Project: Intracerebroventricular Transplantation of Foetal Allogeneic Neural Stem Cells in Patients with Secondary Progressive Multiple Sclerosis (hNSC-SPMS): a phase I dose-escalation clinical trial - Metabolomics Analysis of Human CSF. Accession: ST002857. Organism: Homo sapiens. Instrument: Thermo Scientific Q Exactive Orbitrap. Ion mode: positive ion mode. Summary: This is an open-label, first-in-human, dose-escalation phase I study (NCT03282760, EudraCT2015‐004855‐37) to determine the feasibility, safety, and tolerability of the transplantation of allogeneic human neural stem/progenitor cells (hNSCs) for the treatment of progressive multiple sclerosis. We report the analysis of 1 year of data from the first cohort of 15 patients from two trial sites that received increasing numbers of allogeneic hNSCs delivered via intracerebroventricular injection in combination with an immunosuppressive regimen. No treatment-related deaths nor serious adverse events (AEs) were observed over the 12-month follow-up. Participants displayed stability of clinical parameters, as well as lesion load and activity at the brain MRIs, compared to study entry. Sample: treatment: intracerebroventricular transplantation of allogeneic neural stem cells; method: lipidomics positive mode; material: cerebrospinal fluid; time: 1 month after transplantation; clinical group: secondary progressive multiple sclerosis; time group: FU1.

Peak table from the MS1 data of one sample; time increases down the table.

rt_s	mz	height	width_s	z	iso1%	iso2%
191	559.494	1.8e4	8	-	-	-
192	205.111	2.2e5	48	1	10	-
192	203.088	2.0e5	46	-	-	-
192	512.504	8.3e4	8	-	-	-
192	204.090	6.8e4	53	-	-	-
192	219.065	5.6e4	46	-	-	-
192	184.057	4.8e4	46	-	-	-
192	244.115	4.1e4	47	-	-	-
192	266.145	3.9e4	42	-	-	-
192	217.111	3.7e4	42	-	-	-
192	176.983	3.7e4	59	-	-	-
192	277.169	3.6e4	50	-	-	-
192	244.061	3.5e4	44	-	-	-
192	348.099	3.2e4	31	-	-	-
192	157.097	2.7e4	70	-	-	-
192	265.175	2.7e4	37	-	-	-
192	203.034	2.7e4	43	-	-	-
192	187.057	2.6e4	35	-	-	-
192	570.458	2.0e4	35	-	-	-
194	279.148	1.9e5	50	-	-	-
194	550.629	1.3e5	9	1	37	-
194	175.064	6.6e4	50	-	-	-
194	279.112	3.6e4	53	-	-	-
194	220.028	2.5e4	42	-	-	-
195	237.101	5.3e4	74	-	-	-
195	228.083	3.1e4	44	-	-	-
195	364.077	2.3e4	21	-	-	-
196	183.062	7.1e4	47	-	-	-
196	303.053	3.5e4	22	-	-	-
196	219.127	3.2e4	47	-	-	-
196	346.101	2.9e4	35	-	-	-
196	353.267	1.7e4	39	-	-	-
197	263.145	1.4e5	47	-	-	-
197	551.504	4.9e4	7	-	-	-
197	321.080	2.3e4	23	-	-	-
199	540.536	9.4e4	8	1	50	-
199	279.184	4.0e4	50	-	-	-
199	265.143	3.0e4	57	-	-	-
199	224.098	2.1e4	22	-	-	-
199	221.045	1.9e4	25	-	-	-
200	345.100	7.7e4	40	-	-	-
200	237.138	6.4e4	51	-	-	-
200	179.048	2.3e4	51	-	-	-
200	236.073	1.8e4	16	-	-	-
201	579.535	9.9e4	5	-	-	-
201	614.572	7.0e4	8	-	-	-
201	361.077	2.9e4	34	-	-	-
203	235.122	6.6e4	48	-	-	-
203	568.567	5.2e4	7	-	-	-
203	601.487	3.8e4	26	-	-	-
203	160.046	3.8e4	47	-	-	-
203	266.120	3.2e4	39	-	-	-
203	205.067	3.0e4	52	-	-	-
203	279.123	2.9e4	50	-	-	-
203	206.062	1.8e4	14	-	-	-
204	656.583	5.1e4	5	-	-	-
204	201.109	2.8e4	47	-	-	-
204	260.092	2.0e4	22	-	-	-
204	197.022	1.9e4	31	-	-	-
205	642.603	7.1e4	7	-	-	-
205	607.566	7.0e4	7	-	-	-
205	203.063	4.1e4	39	-	-	-
205	738.592	3.3e4	17	1	56	-
207	647.459	1.0e5	8	1	42	-
207	263.092	4.8e4	47	-	-	-
207	424.364	2.1e4	34	-	-	-
207	751.562	2.1e4	9	-	-	-
207	512.416	1.8e4	13	-	-	-
207	230.175	1.8e4	17	-	-	-
207	155.118	1.7e4	16	-	-	-
208	423.214	9.6e4	81	-	-	-
208	684.614	3.7e4	5	-	-	-
208	176.023	2.3e4	43	-	-	-
209	1129.317	4.7e4	10	-	-	-
209	594.159	2.1e4	18	-	-	-
210	1204.335	4.2e4	10	-	-	-
210	1128.315	3.8e4	5	-	-	-
210	457.153	2.3e4	40	-	-	-
210	297.243	1.5e4	9	-	-	-
212	660.614	1.2e5	17	1	50	19
212	727.682	7.6e4	20	1	59	-
212	363.157	4.3e4	76	-	-	-
212	239.101	2.2e4	37	-	-	-
212	249.254	2.1e4	13	-	-	-
213	399.178	3.1e5	70	-	-	-
213	381.167	1.6e5	68	-	-	-
213	685.636	3.1e4	14	-	-	-
213	699.650	2.7e4	13	-	-	-
213	447.100	1.7e4	10	-	-	-
213	357.140	1.7e4	33	-	-	-
214	448.979	9.9e4	42	-	-	-
214	530.982	8.1e4	69	-	-	-
214	515.008	7.3e4	59	-	-	-
214	433.005	7.1e4	53	-	-	-
214	546.956	6.7e4	60	-	-	-
214	674.630	4.9e4	14	1	48	-
214	612.985	4.8e4	31	-	-	-
214	471.214	3.7e4	57	-	-	-
214	136.940	3.2e4	31	-	-	-
214	597.011	3.1e4	33	-	-	-
214	313.143	3.0e4	128	-	-	-
214	382.950	2.9e4	35	-	-	-
214	351.002	2.7e4	33	-	-	-
216	268.998	2.3e5	63	-	-	-
216	284.972	2.1e5	60	-	-	-
216	300.946	9.0e4	57	-	-	-
216	202.969	7.2e4	57	-	-	-
216	464.953	6.4e4	94	-	-	-
216	442.228	5.3e4	55	-	-	-
216	366.976	4.5e4	39	-	-	-
216	316.920	4.0e4	38	-	-	-
216	562.929	3.6e4	60	-	-	-
216	628.959	3.5e4	91	-	-	-
216	156.042	3.4e4	23	-	-	-
216	257.168	3.3e4	128	-	-	-
216	239.076	3.1e4	34	-	-	-
216	424.218	2.7e4	57	-	-	-
216	453.225	2.3e4	46	-	-	-
216	644.932	1.9e4	13	-	-	-
216	183.113	1.9e4	39	-	-	-
216	657.604	1.9e4	8	-	-	-
216	271.227	1.8e4	56	-	-	-
216	220.140	1.6e4	12	-	-	-
217	483.272	7.3e4	93	-	-	-
217	400.181	7.0e4	86	-	-	-
217	768.707	6.1e4	7	-	-	-
217	694.987	2.7e4	44	-	-	-
218	769.674	1.3e5	17	1	68	27
218	796.738	1.1e5	7	1	48	-
218	489.225	9.9e4	83	1	34	-
218	782.723	6.2e4	7	-	-	-
218	804.711	5.2e4	13	1	70	41
218	964.739	3.6e4	5	-	-	-
218	966.751	2.2e4	5	-	-	-
218	423.178	1.7e4	16	-	-	-
220	441.225	1.8e5	72	-	-	-
220	810.754	8.5e4	5	1	46	-
220	822.754	4.9e4	9	-	-	-
220	382.171	3.9e4	68	-	-	-
220	559.494	2.5e4	60	-	-	-
220	394.346	1.7e4	39	-	-	-
221	824.770	1.1e5	7	1	47	-
221	902.816	4.9e4	9	1	69	-
221	261.148	2.7e4	94	-	-	-
221	531.272	2.5e4	38	-	-	-
221	156.138	1.9e4	73	-	-	-
221	155.118	1.6e4	20	-	-	-
222	850.785	4.5e4	5	-	-	-
222	876.801	4.2e4	7	-	-	-
222	413.232	3.7e4	90	-	-	-
222	144.138	1.5e4	31	-	-	-
224	378.218	7.4e4	81	-	-	-
224	968.770	5.6e4	7	1	74	-
224	852.800	4.2e4	10	-	-	-
224	387.180	2.4e4	80	-	-	-
224	762.457	1.9e4	60	-	-	-
225	198.205	1.2e5	94	-	-	-
225	321.315	5.2e4	90	-	-	-
225	880.833	3.4e4	9	-	-	-
225	161.096	3.4e4	98	-	-	-
225	467.243	3.0e4	69	-	-	-
225	643.346	3.0e4	82	-	-	-
225	340.358	1.9e4	33	-	-	-
225	493.408	1.7e4	25	-	-	-
225	359.186	1.7e4	46	-	-	-
225	168.037	1.4e4	27	-	-	-
226	431.243	1.2e5	83	-	-	-
226	527.320	7.4e4	86	-	-	-
226	218.943	4.7e4	48	-	-	-
226	420.265	2.8e4	86	-	-	-
226	244.191	2.3e4	87	-	-	-
226	679.014	2.2e4	18	-	-	-
226	452.395	1.7e4	57	-	-	-
226	279.232	1.4e4	23	-	-	-
227	448.269	9.5e4	82	-	-	-
227	972.899	6.4e4	17	1	88	43
227	340.348	4.2e4	93	-	-	-
227	1116.996	2.1e4	13	-	-	-
227	142.123	2.0e4	77	-	-	-
227	768.411	1.6e4	34	-	-	-
227	437.227	1.5e4	29	-	-	-
227	135.084	1.4e4	26	-	-	-
229	937.861	9.2e4	18	1	80	39
229	258.270	2.0e4	42	-	-	-
229	297.290	1.7e4	26	-	-	-
229	590.426	1.3e4	9	-	-	-
230	312.326	3.2e4	100	-	-	-
230	430.244	1.7e4	25	-	-	-
230	343.295	1.5e4	8	-	-	-
230	594.159	1.2e4	9	-	-	-
231	202.180	2.4e4	47	-	-	-
231	311.314	2.1e4	50	-	-	-
231	1117.998	2.1e4	12	-	-	-
231	286.302	1.6e4	33	-	-	-
231	199.144	1.3e4	8	-	-	-
233	661.358	2.9e4	76	-	-	-
233	401.196	1.6e4	38	-	-	-
233	230.175	1.5e4	23	-	-	-
234	372.319	1.5e4	16	-	-	-
234	449.149	1.2e4	12	-	-	-
235	316.321	4.1e4	56	-	-	-
235	169.035	1.5e4	12	-	-	-
237	374.233	1.2e4	8	-	-	-
238	344.353	1.9e4	33	-	-	-
238	447.100	1.4e4	14	-	-	-
238	520.186	1.3e4	8	-	-	-
239	721.414	2.2e4	65	-	-	-
239	300.079	1.2e4	16	-	-	-
240	379.202	1.2e4	21	-	-	-
240	225.209	1.2e4	8	-	-	-
242	208.133	1.3e4	10	-	-	-
246	201.160	1.2e4	8	-	-	-
247	210.121	2.3e5	87	-	-	-
247	412.188	4.9e4	74	-	-	-
247	473.290	2.3e4	78	-	-	-
247	288.066	1.4e4	16	-	-	-
247	594.159	1.2e4	10	-	-	-
248	174.149	1.7e4	35	-	-	-
248	300.167	1.6e4	31	-	-	-
248	644.933	1.4e4	27	-	-	-
250	490.316	3.6e4	82	-	-	-
250	248.035	2.4e4	72	-	-	-
250	461.183	1.7e4	9	-	-	-
250	671.244	1.4e4	10	-	-	-
251	341.175	7.9e4	83	-	-	-
251	486.276	4.8e4	82	-	-	-
251	154.123	1.3e4	16	-	-	-
252	285.298	1.6e5	81	-	-	-
252	205.004	4.6e4	82	-	-	-
252	394.180	4.4e4	85	-	-	-
252	525.189	2.9e4	66	-	-	-
252	201.072	2.8e4	81	-	-	-
252	202.067	2.3e4	77	-	-	-
252	478.192	2.0e4	31	-	-	-
252	528.323	1.7e4	55	-	-	-
252	413.192	1.4e4	23	-	-	-
252	479.142	1.4e4	10	-	-	-
253	432.247	2.8e4	73	-	-	-
253	552.209	2.5e4	50	-	-	-
253	414.185	1.9e4	37	-	-	-
253	454.236	1.7e4	40	-	-	-
255	679.367	1.8e4	43	-	-	-
255	722.507	1.4e4	8	-	-	-
255	479.284	1.4e4	23	-	-	-
257	438.276	4.8e4	80	-	-	-
257	463.163	3.6e4	59	-	-	-
257	227.083	2.7e4	70	-	-	-
257	417.131	2.1e4	26	-	-	-
257	346.101	1.8e4	27	-	-	-
257	198.149	1.7e4	34	-	-	-
259	251.164	2.8e5	94	-	-	-
259	135.081	1.2e5	87	-	-	-
259	419.226	4.4e4	82	-	-	-
259	436.145	3.4e4	48	-	-	-
259	238.105	2.7e4	43	-	-	-
259	575.320	2.6e4	78	-	-	-
259	367.376	1.7e4	23	-	-	-
259	131.163	1.6e4	38	-	-	-
259	323.077	1.6e4	9	-	-	-
259	240.102	1.5e4	9	-	-	-
260	467.262	1.3e5	86	-	-	-
260	216.053	1.8e4	12	-	-	-
260	614.484	1.7e4	51	-	-	-
261	262.150	2.9e5	50	1	15	19
261	274.274	6.4e4	102	-	-	-
261	226.180	4.7e4	102	-	-	-
261	549.235	2.2e4	47	-	-	-
261	531.273	1.9e4	12	-	-	-
261	364.077	1.7e4	13	-	-	-
261	157.975	1.7e4	18	-	-	-
261	421.250	1.6e4	8	-	-	-
263	252.167	4.8e4	87	-	-	-
263	504.208	4.1e4	74	-	-	-
263	154.142	4.1e4	141	-	-	-
263	342.178	2.4e4	61	-	-	-
263	265.124	2.2e4	48	-	-	-
263	158.154	2.1e4	74	-	-	-
263	219.054	1.8e4	17	-	-	-
263	244.114	1.7e4	21	-	-	-
263	479.285	1.6e4	21	-	-	-
265	169.170	2.7e5	91	-	-	-
265	418.222	1.8e5	91	-	-	-
265	141.139	1.0e5	94	-	-	-
265	220.103	6.6e4	56	-	-	-
265	480.927	2.5e4	82	-	-	-
265	397.142	2.5e4	76	-	-	-
265	734.389	2.4e4	66	-	-	-
265	457.199	2.1e4	68	-	-	-
265	575.105	1.9e4	13	-	-	-
265	768.411	1.9e4	23	-	-	-
265	343.296	1.8e4	31	-	-	-
267	435.142	9.7e4	53	-	-	-
267	243.119	5.4e4	50	-	-	-
267	383.222	2.6e4	73	-	-	-
267	415.152	2.5e4	70	-	-	-
267	198.185	2.3e4	68	-	-	-
267	570.458	2.2e4	70	-	-	-
267	710.962	2.0e4	17	-	-	-
267	417.129	1.9e4	14	-	-	-
268	167.154	8.8e4	157	-	-	-
268	468.390	2.5e4	96	-	-	-
268	288.066	2.5e4	18	-	-	-
268	221.135	2.2e4	35	-	-	-
268	241.173	2.1e4	64	-	-	-
269	437.273	2.7e5	86	-	-	-
269	478.281	6.7e4	86	-	-	-
269	441.176	6.0e4	47	1	38	-
269	220.139	2.6e4	39	-	-	-
269	302.305	2.0e4	73	-	-	-
269	519.344	1.7e4	22	-	-	-
270	526.317	2.2e5	86	-	-	-
270	461.290	1.3e5	89	1	31	-
270	251.128	9.4e4	90	-	-	-
270	212.037	3.5e4	33	-	-	-
270	239.101	2.6e4	40	-	-	-
270	206.062	2.1e4	36	-	-	-
270	297.243	1.7e4	33	-	-	-
270	485.113	1.7e4	16	-	-	-
270	556.442	1.6e4	35	-	-	-
270	401.159	1.5e4	13	-	-	-
270	546.400	1.4e4	13	-	-	-
272	378.199	8.1e4	85	-	-	-
272	477.189	4.4e4	73	-	-	-
272	501.233	4.2e4	50	-	-	-
272	436.342	2.2e4	36	-	-	-
272	512.416	2.2e4	65	-	-	-
272	424.363	1.9e4	30	-	-	-
272	433.109	1.9e4	10	-	-	-
272	218.175	1.7e4	22	-	-	-
272	503.107	1.6e4	12	-	-	-
273	444.151	2.9e4	44	-	-	-
273	245.186	1.7e4	16	-	-	-
273	135.084	1.4e4	9	-	-	-
274	436.234	1.6e5	83	1	21	-
274	360.208	5.8e4	94	-	-	-
274	228.020	5.4e4	83	-	-	-
274	763.180	1.8e4	14	-	-	-
274	231.068	1.7e4	17	-	-	-
274	454.236	1.7e4	9	-	-	-
274	311.314	1.6e4	13	-	-	-
276	130.159	1.4e5	103	-	-	-
276	290.082	9.5e4	65	-	-	-
276	225.196	6.2e4	107	-	-	-
276	271.051	5.1e4	76	-	-	-
276	173.096	4.6e4	83	-	-	-
276	437.139	4.5e4	55	-	-	-
276	720.410	3.8e4	76	-	-	-
276	538.317	2.8e4	76	-	-	-
276	520.185	2.0e4	38	-	-	-
276	218.010	1.9e4	31	-	-	-
276	421.249	1.5e4	13	-	-	-
277	642.343	6.5e4	83	-	-	-
277	184.170	4.0e4	106	-	-	-
277	449.273	2.9e4	80	-	-	-
277	401.232	2.8e4	80	-	-	-
277	248.051	2.3e4	57	-	-	-
277	419.207	2.2e4	55	-	-	-
278	660.353	6.5e4	76	-	-	-
278	170.154	4.0e4	99	-	-	-
278	502.236	3.5e4	87	-	-	-
278	156.158	3.1e4	83	-	-	-
278	450.249	3.0e4	78	-	-	-
278	468.265	2.6e4	73	-	-	-
278	198.149	1.6e4	10	-	-	-
280	290.269	3.8e4	113	-	-	-
280	193.007	3.8e4	33	-	-	-
280	493.259	2.8e4	78	-	-	-
280	417.131	1.9e4	14	-	-	-
280	497.154	1.6e4	10	-	-	-
281	299.164	6.4e4	85	-	-	-
281	204.020	4.4e4	74	-	-	-
282	247.051	2.2e5	74	-	-	-
282	420.246	1.0e5	81	-	-	-
282	574.316	6.3e4	80	-	-	-
282	430.259	4.0e4	96	-	-	-
282	230.248	3.7e4	135	-	-	-
282	702.400	3.4e4	85	-	-	-
282	170.173	3.0e4	85	-	-	-
282	379.130	2.1e4	26	-	-	-
282	794.447	1.9e4	61	-	-	-
282	498.249	1.5e4	13	-	-	-
283	462.161	9.9e4	60	-	-	-
283	478.139	5.6e4	40	-	-	-
283	451.120	3.4e4	43	-	-	-
283	460.128	2.3e4	42	-	-	-
283	517.211	2.3e4	38	-	-	-
285	459.187	1.6e5	47	1	36	-
285	475.164	9.3e4	8	-	-	-
285	473.265	6.2e4	38	-	-	-
285	209.201	5.2e4	149	-	-	-
285	278.128	4.7e4	43	-	-	-
285	678.364	4.3e4	85	-	-	-
285	282.123	3.4e4	10	-	-	-
285	457.153	3.3e4	39	-	-	-
286	181.029	2.6e5	7	-	-	-
286	177.044	2.4e5	5	-	-	-
286	221.124	2.3e5	43	1	10	14
286	218.107	2.2e5	8	-	-	-
286	301.045	2.0e5	5	-	-	-
286	260.154	1.9e5	5	-	-	-
